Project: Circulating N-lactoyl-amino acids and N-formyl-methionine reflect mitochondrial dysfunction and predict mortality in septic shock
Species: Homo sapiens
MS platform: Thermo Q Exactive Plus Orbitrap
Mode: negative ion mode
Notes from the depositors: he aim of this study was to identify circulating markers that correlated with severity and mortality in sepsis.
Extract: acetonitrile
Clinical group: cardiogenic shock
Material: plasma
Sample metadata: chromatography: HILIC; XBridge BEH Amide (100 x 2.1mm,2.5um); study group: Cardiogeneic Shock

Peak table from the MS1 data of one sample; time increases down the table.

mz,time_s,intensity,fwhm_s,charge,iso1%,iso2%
140.973,357,1.5e5,14,-,-,-
292.004,357,1.3e5,17,-,-,-
318.069,358,4.3e5,13,-,-,-
514.050,358,3.8e5,7,-,-,-
599.064,358,3.5e5,8,-,-,-
681.067,358,2.9e5,7,-,-,-
208.020,358,2.0e5,12,-,-,-
109.986,358,1.3e5,13,-,-,-
432.048,359,6.4e5,8,-,-,-
222.912,359,2.6e5,7,-,-,-
176.044,359,2.4e5,10,-,-,-
126.017,359,1.8e5,23,-,-,-
856.943,359,1.7e5,29,-,-,-
239.077,361,7.4e5,7,-,-,-
517.061,361,6.7e5,8,-,-,-
377.055,361,3.9e5,7,-,-,-
596.054,361,2.6e5,7,-,-,-
211.030,361,2.5e5,6,-,-,-
113.036,361,2.4e5,9,-,-,-
927.969,361,1.9e5,16,-,-,-
114.020,361,1.7e5,57,-,-,-
678.058,361,1.7e5,5,-,-,-
290.023,361,1.3e5,9,-,-,-
295.052,362,3.8e5,9,-,-,-
459.058,362,3.1e5,5,-,-,-
541.062,362,2.5e5,5,-,-,-
387.281,362,2.3e5,7,-,-,-
374.015,362,2.2e5,20,-,-,-
73.002,362,1.3e5,13,-,-,-
85.030,362,1.0e5,16,-,-,-
319.052,363,3.0e5,6,-,-,-
412.991,363,1.3e5,10,-,-,-
193.035,364,5.4e5,6,-,-,-
275.038,364,1.9e5,6,-,-,-
141.138,364,1.6e5,12,-,-,-
223.038,364,1.4e5,10,-,-,-
179.038,365,3.8e5,21,-,-,-
307.115,365,3.7e5,5,-,-,-
660.096,365,2.2e5,6,-,-,-
496.090,366,8.3e5,8,-,-,-
338.095,366,6.4e5,6,-,-,-
141.039,366,5.8e5,7,-,-,-
332.034,366,5.7e5,6,-,-,-
455.129,366,4.9e5,6,-,-,-
449.108,366,4.3e5,5,-,-,-
228.049,366,4.1e5,7,-,-,-
420.098,366,3.8e5,6,-,-,-
414.037,366,3.1e5,6,-,-,-
290.073,366,2.5e5,6,-,-,-
208.070,366,2.2e5,6,-,-,-
352.997,366,2.1e5,5,-,-,-
496.040,366,1.8e5,5,-,-,-
763.462,366,1.6e5,7,-,-,-
115.076,366,1.6e5,245,-,-,-
195.051,366,1.5e5,13,-,-,-
578.093,367,4.3e5,8,-,-,-
815.943,369,1.8e5,8,-,-,-
741.956,369,1.5e5,9,-,-,-
247.985,369,1.4e5,12,-,-,-
141.028,370,7.0e5,23,-,-,-
304.849,370,4.7e5,8,-,-,-
792.483,370,2.6e5,8,-,-,-
386.771,370,2.3e5,8,-,-,-
90.019,370,1.0e5,8,-,-,-
721.959,371,4.4e5,12,-,-,-
308.031,371,3.4e5,9,-,-,-
108.007,371,2.7e5,13,-,-,-
676.992,371,2.6e5,10,-,-,-
331.000,371,2.4e5,17,-,-,-
304.994,371,2.2e5,9,-,-,-
91.030,371,1.7e5,22,-,-,-
942.999,371,1.1e5,8,-,-,-
140.999,372,8.1e5,14,-,-,-
778.992,372,7.8e5,8,-,-,-
532.983,372,7.4e5,14,1,46,-
142.996,372,7.4e5,33,-,-,-
141.031,372,6.5e5,17,-,-,-
450.980,372,6.1e5,15,-,-,-
832.983,372,5.1e5,8,-,-,-
628.478,372,4.1e5,8,-,-,-
860.996,372,4.0e5,9,-,-,-
390.034,372,4.0e5,10,-,-,-
606.971,372,3.3e5,12,-,-,-
639.957,372,3.0e5,21,-,-,-
884.957,372,2.7e5,10,-,-,-
966.958,372,2.3e5,8,1,86,-
292.011,372,2.1e5,18,-,-,-
553.014,372,1.9e5,29,-,-,-
565.969,372,1.5e5,18,-,-,-
329.988,372,1.3e5,14,-,-,-
70.451,372,1.2e5,7,-,-,-
635.040,373,8.3e5,8,-,-,-
141.036,373,8.1e5,9,-,-,-
586.974,373,7.5e5,9,-,-,-
70.340,373,6.5e5,9,-,-,-
534.017,373,5.7e5,6,-,-,-
635.991,373,5.6e5,6,-,-,-
717.044,373,5.2e5,8,-,-,-
710.480,373,4.9e5,8,-,-,-
862.002,373,4.8e5,6,-,-,-
